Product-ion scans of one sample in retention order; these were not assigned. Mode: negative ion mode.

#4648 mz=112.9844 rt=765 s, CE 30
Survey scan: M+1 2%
m/z (Th) | Intensity
---: | ---:
68.994 | 100.0
112.984 | 5.8

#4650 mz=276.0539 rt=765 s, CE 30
m/z (Th) | Intensity
---: | ---:
69.909 | 3.6
129.020 | 8.3
130.015 | 78.2
131.012 | 100.0
144.032 | 40.1
145.029 | 47.8
158.986 | 4.3
192.990 | 9.3
231.052 | 5.1
232.047 | 22.8
233.043 | 15.4
236.997 | 3.8
244.029 | 3.7
254.985 | 7.1
256.983 | 3.2
258.045 | 7.4
259.039 | 3.2
276.056 | 9.1

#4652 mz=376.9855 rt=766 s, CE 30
m/z (Th) | Intensity
---: | ---:
92.995 | 7.1
168.989 | 12.4
228.990 | 6.1
233.003 | 5.2
242.988 | 15.9
253.009 | 6.4
266.988 | 9.5
268.981 | 9.5
272.996 | 6.3
288.991 | 6.1
292.983 | 100.0
296.982 | 7.1
316.978 | 42.9
336.992 | 14.7
356.979 | 8.3
358.037 | 6.8
376.988 | 14.6

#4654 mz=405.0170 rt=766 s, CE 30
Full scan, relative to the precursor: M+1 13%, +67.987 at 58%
m/z (Th) | Intensity
---: | ---:
67.958 | 5.6
72.960 | 6.0
231.005 | 6.4
238.996 | 6.7
240.988 | 31.4
254.986 | 35.4
260.995 | 81.7
276.988 | 6.1
278.984 | 7.0
281.001 | 100.0
292.984 | 6.8
301.008 | 11.5
304.984 | 10.5
317.003 | 6.1
324.994 | 16.3
344.982 | 10.5
364.987 | 8.1
384.993 | 8.7

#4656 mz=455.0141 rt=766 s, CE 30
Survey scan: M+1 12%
m/z (Th) | Intensity
---: | ---:
137.141 | 5.7
290.986 | 100.0
291.987 | 6.9
310.992 | 94.5
331.001 | 55.8
351.004 | 10.4
424.709 | 7.1
440.117 | 6.0

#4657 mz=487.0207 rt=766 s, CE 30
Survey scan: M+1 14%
m/z (Th) | Intensity
---: | ---:
57.046 | 5.8
85.882 | 5.6
91.116 | 6.4
105.088 | 7.3
137.878 | 6.4
302.988 | 64.5
322.991 | 100.0
342.998 | 37.0
363.004 | 15.5
366.986 | 8.7

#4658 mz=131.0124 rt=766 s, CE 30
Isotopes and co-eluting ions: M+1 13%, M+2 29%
m/z (Th) | Intensity
---: | ---:
56.293 | 54.9
61.520 | 54.2
82.966 | 68.9
131.012 | 100.0

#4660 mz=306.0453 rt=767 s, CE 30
m/z (Th) | Intensity
---: | ---:
130.015 | 14.2
131.012 | 21.7
173.027 | 12.8
174.024 | 92.8
175.019 | 100.0
216.990 | 11.1
218.031 | 4.3
244.026 | 14.2
244.984 | 10.5
246.999 | 6.7
261.040 | 7.1
262.038 | 16.8
263.035 | 9.8
264.987 | 8.6
266.987 | 35.0
287.040 | 28.2
288.034 | 68.1
289.033 | 20.2

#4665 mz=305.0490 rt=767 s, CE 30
m/z (Th) | Intensity
---: | ---:
130.017 | 15.1
131.012 | 9.8
173.027 | 36.4
174.024 | 100.0
175.019 | 38.6
181.008 | 4.0
216.990 | 11.2
220.983 | 4.4
243.030 | 8.6
244.028 | 7.7
244.983 | 29.2
261.043 | 10.8
262.038 | 14.9
264.991 | 27.9
284.998 | 11.7
286.042 | 9.8
287.039 | 48.0
288.034 | 37.0

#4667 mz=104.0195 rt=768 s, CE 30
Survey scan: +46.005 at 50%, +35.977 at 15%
m/z (Th) | Intensity
---: | ---:
55.345 | 42.7
71.250 | 100.0
72.914 | 44.6
79.503 | 39.4

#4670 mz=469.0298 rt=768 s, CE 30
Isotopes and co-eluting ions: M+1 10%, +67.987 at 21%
m/z (Th) | Intensity
---: | ---:
112.985 | 7.1
116.951 | 6.5
173.863 | 5.9
174.053 | 6.9
264.988 | 10.8
278.989 | 13.1
284.997 | 70.0
298.992 | 8.4
305.004 | 100.0
306.008 | 9.4
316.982 | 12.7
325.010 | 44.9
344.976 | 17.8
364.987 | 8.8

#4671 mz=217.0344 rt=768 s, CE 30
m/z (Th) | Intensity
---: | ---:
85.013 | 0.7
86.009 | 5.4
87.005 | 5.8
130.017 | 1.0
131.012 | 0.8
143.035 | 1.1
144.031 | 1.9
171.030 | 2.0
172.027 | 6.3
197.003 | 1.2
199.025 | 1.8
200.019 | 2.7
217.036 | 100.0

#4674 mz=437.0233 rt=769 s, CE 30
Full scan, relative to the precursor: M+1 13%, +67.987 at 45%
m/z (Th) | Intensity
---: | ---:
70.986 | 16.6
192.007 | 8.0
210.159 | 6.6
216.987 | 8.8
252.990 | 19.8
266.988 | 19.8
272.996 | 100.0
286.993 | 11.0
293.003 | 84.1
313.009 | 48.9
332.979 | 19.5
336.992 | 10.6
352.983 | 7.8
356.986 | 8.1
376.988 | 6.9

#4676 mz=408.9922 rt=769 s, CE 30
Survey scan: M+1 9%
m/z (Th) | Intensity
---: | ---:
68.994 | 4.0
94.057 | 4.2
132.058 | 4.6
139.946 | 3.9
265.009 | 7.3
282.982 | 6.7
285.016 | 4.1
304.984 | 100.0
305.987 | 4.0
324.988 | 6.0
328.981 | 9.6
347.162 | 4.6
348.991 | 6.2
388.993 | 4.1
408.995 | 4.3

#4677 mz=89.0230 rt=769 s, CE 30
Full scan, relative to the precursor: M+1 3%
m/z (Th) | Intensity
---: | ---:
70.193 | 32.3
82.769 | 6.4
89.023 | 100.0

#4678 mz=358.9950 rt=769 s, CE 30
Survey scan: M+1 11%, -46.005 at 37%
m/z (Th) | Intensity
---: | ---:
82.997 | 4.0
168.989 | 8.9
232.982 | 4.4
250.991 | 6.8
254.986 | 100.0
274.992 | 10.6
278.987 | 27.2
290.987 | 4.8
298.991 | 23.3
315.027 | 8.6
318.982 | 17.0
338.990 | 17.8
358.997 | 16.7

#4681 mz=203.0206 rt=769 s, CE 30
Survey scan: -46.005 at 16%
m/z (Th) | Intensity
---: | ---:
129.020 | 6.6
130.017 | 17.5
157.015 | 34.3
158.011 | 100.0
174.022 | 2.6
182.986 | 2.6

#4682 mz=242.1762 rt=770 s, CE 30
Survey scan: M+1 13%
m/z (Th) | Intensity
---: | ---:
146.961 | 1.4
174.956 | 2.0
181.159 | 13.8
182.162 | 1.1
182.988 | 1.0
198.186 | 0.9
202.993 | 1.6
223.000 | 2.0
224.167 | 3.9
225.151 | 38.5
226.154 | 3.9
242.178 | 100.0

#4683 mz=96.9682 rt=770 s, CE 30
m/z (Th) | Intensity
---: | ---:
78.957 | 100.0
79.956 | 5.5

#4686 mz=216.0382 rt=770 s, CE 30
m/z (Th) | Intensity
---: | ---:
83.943 | 1.4
85.013 | 2.5
86.008 | 9.1
87.005 | 3.7
101.905 | 1.4
129.020 | 1.8
132.990 | 1.8
139.043 | 1.8
143.035 | 2.2
162.011 | 1.4
171.030 | 4.4
175.000 | 1.7
188.999 | 1.5
194.989 | 1.9
197.003 | 4.0
199.022 | 6.0
216.039 | 100.0

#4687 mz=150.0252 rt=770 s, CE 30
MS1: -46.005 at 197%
m/z (Th) | Intensity
---: | ---:
76.106 | 4.4
92.928 | 5.2
104.020 | 62.2
105.016 | 100.0
130.017 | 20.6
131.012 | 24.8

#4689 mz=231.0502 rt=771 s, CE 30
m/z (Th) | Intensity
---: | ---:
53.927 | 2.0
86.009 | 5.3
87.004 | 3.6
93.033 | 5.8
99.924 | 6.2
100.025 | 3.2
101.021 | 2.2
115.919 | 8.2
116.927 | 2.7
143.951 | 3.0
144.923 | 3.1
182.988 | 3.0
187.871 | 4.6
190.991 | 7.9
200.019 | 2.2
210.999 | 11.6
213.868 | 2.5
231.051 | 100.0

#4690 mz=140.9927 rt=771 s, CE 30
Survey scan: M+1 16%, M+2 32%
m/z (Th) | Intensity
---: | ---:
63.324 | 96.5
72.958 | 94.3
104.378 | 100.0

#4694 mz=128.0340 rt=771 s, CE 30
m/z (Th) | Intensity
---: | ---:
70.459 | 100.0
78.773 | 30.2
82.183 | 27.9
128.034 | 77.1

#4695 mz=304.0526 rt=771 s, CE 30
m/z (Th) | Intensity
---: | ---:
129.020 | 9.2
130.017 | 23.7
172.032 | 17.2
173.027 | 92.9
174.024 | 100.0
175.019 | 21.8
201.013 | 8.4
216.990 | 26.8
243.031 | 15.2
244.983 | 44.6
254.986 | 8.9
260.046 | 7.6
261.044 | 17.0
264.991 | 48.5
282.979 | 25.1
285.001 | 19.8
286.041 | 43.7
287.039 | 80.0

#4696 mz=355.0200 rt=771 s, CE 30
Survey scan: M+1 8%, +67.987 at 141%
m/z (Th) | Intensity
---: | ---:
204.988 | 43.0
206.987 | 17.4
210.999 | 59.2
224.997 | 10.5
228.990 | 28.9
231.005 | 100.0
244.983 | 19.7
248.996 | 13.4
251.013 | 36.5
254.986 | 33.5
264.988 | 11.9
266.988 | 60.3
270.980 | 38.3
274.997 | 34.9
294.978 | 91.4
314.983 | 64.0
316.026 | 10.7
334.994 | 34.5

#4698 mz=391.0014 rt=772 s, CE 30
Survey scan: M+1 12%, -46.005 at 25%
m/z (Th) | Intensity
---: | ---:
71.939 | 3.9
192.987 | 2.9
216.990 | 4.9
220.983 | 2.9
262.991 | 3.1
264.988 | 3.9
266.988 | 100.0
267.988 | 3.2
286.993 | 56.1
287.997 | 4.4
290.987 | 5.5
304.984 | 3.2
307.000 | 3.3
310.998 | 5.8
330.983 | 5.1
342.131 | 3.0
350.985 | 5.0
387.058 | 2.8

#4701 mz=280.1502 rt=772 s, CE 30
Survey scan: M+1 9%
m/z (Th) | Intensity
---: | ---:
96.135 | 7.9
130.015 | 27.5
131.013 | 56.4
148.026 | 20.6
149.022 | 33.3
177.017 | 6.7
217.033 | 7.2
218.031 | 47.3
219.027 | 34.1
221.002 | 22.4
225.148 | 10.4
232.986 | 24.5
238.992 | 8.9
240.988 | 39.2
242.174 | 100.0
243.180 | 33.0
252.990 | 9.8
260.996 | 29.0

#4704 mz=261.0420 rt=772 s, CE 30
m/z (Th) | Intensity
---: | ---:
129.020 | 26.3
130.017 | 100.0
131.012 | 61.0
216.038 | 2.7
217.036 | 17.2
218.031 | 22.4
219.026 | 3.2
243.031 | 9.4
244.029 | 8.2
261.043 | 9.7

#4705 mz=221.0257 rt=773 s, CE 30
m/z (Th) | Intensity
---: | ---:
89.003 | 9.4
92.995 | 3.8
103.919 | 11.0
113.001 | 3.1
131.012 | 7.0
132.958 | 3.0
137.002 | 2.8
145.028 | 7.4
154.992 | 10.2
174.024 | 31.6
175.019 | 100.0
176.018 | 6.4
176.948 | 3.4
177.842 | 2.4
185.874 | 6.6
191.014 | 5.1
192.990 | 3.3
200.997 | 5.6

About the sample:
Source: Homo sapiens
Acquired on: Agilent 6545 QTOF
Extract: 80% methanol
Material: breast cancer cells
Genotype: KDM2B knockdown (shKDM2B)
Strain: MDA-MB-231
This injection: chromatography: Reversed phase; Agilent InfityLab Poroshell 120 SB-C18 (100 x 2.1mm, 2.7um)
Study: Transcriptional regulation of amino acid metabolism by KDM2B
